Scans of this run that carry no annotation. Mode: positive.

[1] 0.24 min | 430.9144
* 90.9755 4%
* 132.9870 3%
* 144.9927 7%
* 160.9978 22%
* 210.0811 5%
* 220.0718 23%
* 232.0620 73%
* 233.0673 18%
* 248.0359 6%
* 254.0439 100%
* 255.0475 8%
* 270.0155 7%
* 286.0887 3%
* 316.0147 3%

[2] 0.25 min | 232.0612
* 60.0806 2%
* 68.0494 2%
* 72.0534 2%
* 80.0506 2%
* 82.0519 3%
* 88.0779 2%
* 93.0445 4%
* 100.0771 21%
* 104.0709 2%
* 110.0720 3%
* 118.0877 2%
* 126.0989 2%
* 128.1080 15%
* 133.0822 2%
* 144.9932 51%
* 146.9924 2%
* 158.1189 2%
* 162.1047 2%
* 173.1075 2%
* 185.0674 2%
* 217.1071 2%
* 232.0627 100%

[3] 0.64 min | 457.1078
* 138.0600 4%
* 210.0795 9%
* 216.0984 4%
* 232.0619 21%
* 248.0356 100%
* 250.0342 11%
* 262.0102 4%
* 298.0980 5%

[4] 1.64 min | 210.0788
* 86.0963 10%
* 123.0130 17%
* 166.0535 16%
* 168.0664 14%
* 196.0662 19%
* 210.0807 100%

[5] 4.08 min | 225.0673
* 98.9756 18%
* 120.0439 43%
* 153.0499 11%
* 178.0331 82%
* 179.0601 100%
* 180.0689 21%
* 207.0561 77%

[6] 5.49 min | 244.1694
* 80.9474 2%
* 101.9510 2%
* 145.0551 2%
* 146.0815 2%
* 159.0681 47%
* 172.0763 14%
* 175.0641 2%
* 244.1710 100%

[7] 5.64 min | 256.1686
* 159.0695 78%
* 172.0761 28%
* 175.0648 16%
* 184.0748 74%
* 186.0875 19%
* 198.0929 10%
* 216.1263 5%
* 256.1708 100%

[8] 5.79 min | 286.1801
* 116.0465 3%
* 130.0648 6%
* 132.0432 9%
* 144.0450 10%
* 146.0589 5%
* 156.0820 6%
* 158.0582 26%
* 168.0792 5%
* 172.0762 8%
* 175.0637 8%
* 184.0760 37%
* 186.0905 5%
* 188.0665 5%
* 198.0918 30%
* 202.0867 9%
* 214.0845 3%
* 226.1242 6%
* 286.1804 100%

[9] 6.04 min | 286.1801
* 70.0664 3%
* 80.9487 3%
* 116.0492 8%
* 129.0734 4%
* 144.0465 14%
* 146.0641 9%
* 159.0681 79%
* 162.0565 31%
* 172.0736 16%
* 175.0633 14%
* 184.0763 33%
* 186.0901 18%
* 198.0904 40%
* 212.1089 10%
* 240.1392 8%
* 254.1569 6%
* 270.1842 7%
* 286.1811 100%

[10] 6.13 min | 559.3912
* 270.1855 50%
* 272.2011 82%
* 288.1953 100%
* 292.1667 16%
* 294.1833 11%

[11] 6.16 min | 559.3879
* 270.1870 49%
* 272.2016 73%
* 273.2039 11%
* 288.1968 100%
* 289.2018 13%
* 292.1676 17%
* 294.1840 7%

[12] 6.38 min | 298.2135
* 87.0449 2%
* 125.0254 2%
* 131.0640 2%
* 144.0679 3%
* 145.0681 2%
* 159.0684 26%
* 172.0757 28%
* 186.0917 6%
* 198.0914 3%
* 200.1040 4%
* 226.1216 5%
* 254.1557 3%
* 298.2158 100%

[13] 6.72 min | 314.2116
* 85.1025 3%
* 132.0435 4%
* 144.0441 9%
* 146.0627 6%
* 159.0676 15%
* 174.0547 8%
* 184.0763 18%
* 188.0713 4%
* 198.0899 33%
* 200.0997 3%
* 212.1079 5%
* 240.1365 5%
* 296.2025 5%
* 314.2114 100%

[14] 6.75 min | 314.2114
* 95.0849 2%
* 132.0443 3%
* 144.0469 5%
* 146.0593 9%
* 159.0692 14%
* 162.0549 6%
* 171.0688 7%
* 175.0623 5%
* 182.0971 4%
* 184.0764 22%
* 186.0571 5%
* 198.0909 29%
* 200.1045 2%
* 212.1048 10%
* 240.1379 4%
* 254.1535 6%
* 296.2047 4%
* 314.2115 100%

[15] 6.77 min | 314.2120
* 132.0446 3%
* 146.0586 8%
* 159.0675 16%
* 162.0567 5%
* 170.1037 3%
* 172.0772 15%
* 175.0630 18%
* 180.0811 2%
* 184.0751 15%
* 185.0821 4%
* 188.0719 4%
* 198.0900 29%
* 200.1067 4%
* 212.1036 5%
* 226.1255 7%
* 240.1366 7%
* 272.1983 2%
* 296.2019 8%
* 314.2114 100%

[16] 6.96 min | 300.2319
* 159.0684 10%
* 172.0744 5%
* 184.0748 4%
* 198.0907 1%
* 298.2166 6%
* 300.2310 100%

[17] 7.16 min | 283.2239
* 85.1004 43%
* 125.0744 29%
* 146.0556 18%
* 182.9651 20%
* 186.0530 100%
* 202.0873 67%

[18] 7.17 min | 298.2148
* 123.0791 5%
* 146.0443 6%
* 159.0686 53%
* 185.0809 18%
* 209.0759 6%
* 298.2154 100%

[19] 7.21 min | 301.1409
* 159.0668 100%
* 172.0744 94%
* 214.1237 58%

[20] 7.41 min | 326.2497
* 112.0819 4%
* 159.0659 16%
* 172.0750 31%
* 184.0761 8%
* 186.2231 16%
* 197.0842 6%
* 311.1924 5%
* 326.2461 100%

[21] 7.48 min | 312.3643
* 128.0497 4%
* 146.0642 16%
* 175.0634 11%
* 185.0814 8%
* 196.1011 4%
* 253.1081 5%
* 312.3609 100%

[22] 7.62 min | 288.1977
* 147.0669 5%
* 159.0671 6%
* 162.1881 3%
* 175.0638 31%
* 186.0551 8%
* 188.0724 12%
* 286.1805 4%
* 288.1958 100%

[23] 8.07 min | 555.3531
* 134.9993 4%
* 187.0666 4%
* 211.1317 26%
* 214.9707 6%
* 239.1630 5%
* 308.9815 4%
* 357.1913 15%
* 386.1763 4%
* 409.2975 29%
* 553.6397 3%
* 555.3494 100%

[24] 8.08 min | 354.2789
* 159.0686 6%
* 172.0765 16%
* 173.0814 2%
* 186.0922 4%
* 228.1409 1%
* 284.2051 1%
* 354.2796 100%

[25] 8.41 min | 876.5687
* 71.0872 7%
* 95.0910 6%
* 146.9824 35%
* 242.9418 4%
* 330.9946 7%
* 418.9322 5%
* 472.9195 6%
* 561.1270 5%
* 603.5342 6%
* 625.5159 29%
* 750.5117 31%
* 808.5796 100%
* 876.5720 6%

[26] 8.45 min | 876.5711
* 146.9805 15%
* 200.9532 3%
* 226.9492 5%
* 310.9263 5%
* 337.1688 3%
* 603.5341 7%
* 626.5173 14%
* 749.5094 23%
* 808.5836 100%
* 809.5879 34%

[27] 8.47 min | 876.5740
* 86.0973 5%
* 121.1032 6%
* 146.9835 64%
* 216.9254 4%
* 254.0645 8%
* 387.0207 6%
* 525.9140 4%
* 528.9288 4%
* 603.5386 17%
* 625.5209 34%
* 627.5304 9%
* 749.5114 41%
* 808.5861 100%

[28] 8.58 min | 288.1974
* 120.1041 4%
* 130.0658 5%
* 161.0631 6%
* 175.0623 26%
* 184.0746 4%
* 187.0606 9%
* 288.1960 100%

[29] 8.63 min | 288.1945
* 120.1029 5%
* 175.0652 37%
* 188.0707 19%
* 286.1866 12%
* 288.1977 100%

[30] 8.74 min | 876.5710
* 146.9828 32%
* 200.9532 6%
* 226.9507 4%
* 603.5358 9%
* 625.5210 14%
* 749.5087 30%
* 808.5838 100%
* 876.5714 4%

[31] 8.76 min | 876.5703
* 86.0962 8%
* 146.9818 23%
* 200.9547 3%
* 603.5424 10%
* 625.5156 10%
* 749.5090 24%
* 751.5232 4%
* 808.5825 100%

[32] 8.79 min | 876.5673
* 86.0953 13%
* 146.9815 47%
* 226.9496 4%
* 310.9344 4%
* 505.3442 4%
* 603.5323 13%
* 625.5156 27%
* 749.5090 29%
* 750.5150 11%
* 808.5825 100%
* 876.5692 4%

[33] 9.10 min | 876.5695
* 146.9824 31%
* 603.5344 13%
* 625.5187 18%
* 749.5080 32%
* 808.5798 100%

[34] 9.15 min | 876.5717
* 86.0955 6%
* 146.9811 28%
* 526.3322 3%
* 603.5353 7%
* 625.5170 12%
* 749.5069 47%
* 808.5803 100%
* 809.5844 46%
* 876.5739 5%

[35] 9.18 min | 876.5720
* 86.0967 4%
* 146.9820 49%
* 200.9517 4%
* 265.2594 3%
* 603.5406 9%
* 625.5198 27%
* 749.5085 45%
* 808.5802 100%
* 809.5845 75%
* 810.5886 17%
* 874.5515 3%
* 876.5591 4%

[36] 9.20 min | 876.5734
* 86.0962 3%
* 146.9817 34%
* 603.5344 4%
* 625.5145 16%
* 749.5076 29%
* 808.5800 100%
* 809.5863 42%
* 876.5723 6%

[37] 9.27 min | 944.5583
* 86.0954 4%
* 146.9817 29%
* 200.9514 4%
* 468.2563 3%
* 625.5164 24%
* 749.5043 20%
* 808.5770 100%
* 876.5667 3%

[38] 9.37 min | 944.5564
* 146.9827 15%
* 158.9680 6%
* 329.9554 3%
* 332.0983 3%
* 456.8456 3%
* 504.3479 5%
* 625.5176 24%
* 749.5095 28%
* 808.5862 100%
* 809.5933 60%
* 876.5679 11%

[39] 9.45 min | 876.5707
* 86.0964 5%
* 146.9826 32%
* 603.5424 7%
* 625.5197 16%
* 749.5113 28%
* 808.5840 100%
* 809.5864 61%
* 876.5828 6%

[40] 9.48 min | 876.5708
* 146.9811 40%
* 603.5295 4%
* 625.5130 15%
* 749.5109 25%
* 808.5790 100%

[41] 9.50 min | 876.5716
* 146.9817 26%
* 467.2588 4%
* 604.5457 5%
* 625.5152 22%
* 749.5077 27%
* 750.5091 13%
* 808.5781 100%
* 809.5839 57%
* 810.5847 9%
* 876.5652 3%

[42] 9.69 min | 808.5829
* 86.0953 10%
* 146.9806 100%
* 265.2498 3%
* 467.2494 3%
* 603.5308 21%
* 625.5105 44%
* 626.5150 19%
* 627.5186 3%
* 749.5018 46%
* 750.5045 20%
* 808.5758 100%

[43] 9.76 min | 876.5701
* 86.0979 5%
* 146.9825 34%
* 378.9121 3%
* 603.5334 5%
* 625.5146 17%
* 749.5084 35%
* 808.5778 100%
* 809.5796 52%
* 876.5635 5%

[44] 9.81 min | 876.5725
* 86.0970 7%
* 146.9840 29%
* 603.5505 7%
* 625.5261 22%
* 749.5128 28%
* 750.5235 13%
* 808.5880 100%
* 810.5936 14%
* 811.6120 3%
* 876.5740 5%

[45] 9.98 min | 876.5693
* 86.0941 5%
* 146.9819 45%
* 200.9495 6%
* 226.9507 9%
* 472.9004 5%
* 504.3461 4%
* 530.8443 4%
* 603.5341 11%
* 625.5152 22%
* 749.5095 29%
* 808.5810 100%
* 810.5890 13%

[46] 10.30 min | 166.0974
* 83.0591 15%
* 107.0595 15%
* 124.0859 100%
* 149.0966 5%

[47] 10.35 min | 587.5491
* 124.0467 1%
* 135.0003 2%
* 162.0536 1%
* 195.1001 2%
* 200.9504 2%
* 270.9749 1%
* 281.1054 1%
* 312.2957 1%
* 331.2682 1%
* 421.1540 1%
* 449.3558 1%
* 519.2661 2%
* 552.2988 1%
* 585.4307 2%
* 585.8798 1%
* 587.5466 100%

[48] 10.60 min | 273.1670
* 88.0758 5%
* 159.0667 12%
* 196.1016 5%
* 215.1198 5%
* 256.2643 12%
* 273.1672 100%

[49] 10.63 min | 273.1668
* 100.0778 7%
* 106.0868 5%
* 175.0615 10%
* 230.1408 21%
* 254.2516 16%
* 273.1665 100%

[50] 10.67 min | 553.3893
* 263.1953 7%
* 313.1773 100%
* 314.1810 17%
* 550.6234 9%
* 551.6262 85%
* 553.3843 63%

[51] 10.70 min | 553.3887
* 263.1957 6%
* 313.1795 87%
* 314.1840 13%
* 315.1797 4%
* 550.6262 11%
* 551.6292 100%
* 553.3876 46%

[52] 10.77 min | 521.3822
* 90.9760 14%
* 127.1132 44%
* 155.1432 19%
* 207.0992 23%
* 226.9521 47%
* 249.1841 16%
* 263.1223 19%
* 270.3218 19%
* 355.2840 77%
* 377.2660 41%
* 451.1176 13%
* 490.3016 15%
* 519.2631 84%
* 521.3832 100%

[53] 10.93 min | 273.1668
* 100.0776 5%
* 135.0025 10%
* 184.8902 6%
* 198.1258 6%
* 230.1378 14%
* 273.1659 100%

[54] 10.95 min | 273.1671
* 88.0770 6%
* 106.0866 9%
* 124.0852 6%
* 161.0573 5%
* 176.0871 7%
* 231.1249 6%
* 273.1705 100%

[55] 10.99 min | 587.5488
* 135.0001 2%
* 145.0240 1%
* 159.0355 1%
* 187.0890 1%
* 214.9677 2%
* 235.0605 1%
* 244.9749 1%
* 365.1249 1%
* 367.1749 1%
* 384.2359 1%
* 521.3812 4%
* 570.9600 1%
* 585.4059 2%
* 587.5452 100%

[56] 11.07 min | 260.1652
* 122.1077 2%
* 147.0658 5%
* 175.0645 33%
* 176.0700 5%
* 260.1669 100%

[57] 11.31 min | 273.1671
* 106.0968 7%
* 148.0862 11%
* 189.0823 5%
* 213.1985 5%
* 230.1405 12%
* 256.2655 14%
* 273.1656 100%

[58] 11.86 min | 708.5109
* 439.2086 11%
* 495.2709 68%
* 551.3346 82%
* 553.3411 8%
* 607.3961 100%
* 608.4009 44%
* 609.4062 7%
* 663.4595 91%
* 664.4644 44%

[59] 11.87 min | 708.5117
* 439.2079 9%
* 495.2701 64%
* 496.2753 16%
* 551.3323 92%
* 552.3358 31%
* 553.3401 5%
* 607.3965 100%
* 608.4017 42%
* 663.4587 99%
* 664.4614 45%
* 665.4658 15%
* 708.5134 5%

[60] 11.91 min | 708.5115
* 439.2064 9%
* 495.2709 67%
* 551.3329 95%
* 553.3378 4%
* 607.3958 97%
* 608.3994 34%
* 609.4067 7%
* 663.4593 100%
* 664.4637 47%
* 665.4634 10%
* 708.5092 4%

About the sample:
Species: Pseudomonas aeruginosa
MS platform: impact HD
Strain: nmFLRO1 (non-mucoid clinical isolate)
Medium: dialyzed mucin SCFM2 artificial sputum medium
Time: 48 h
Material: culture in artificial sputum medium
Study: Pseudomonas aeruginosa Strains in dBSM SCFM2
Tags: strains
Repository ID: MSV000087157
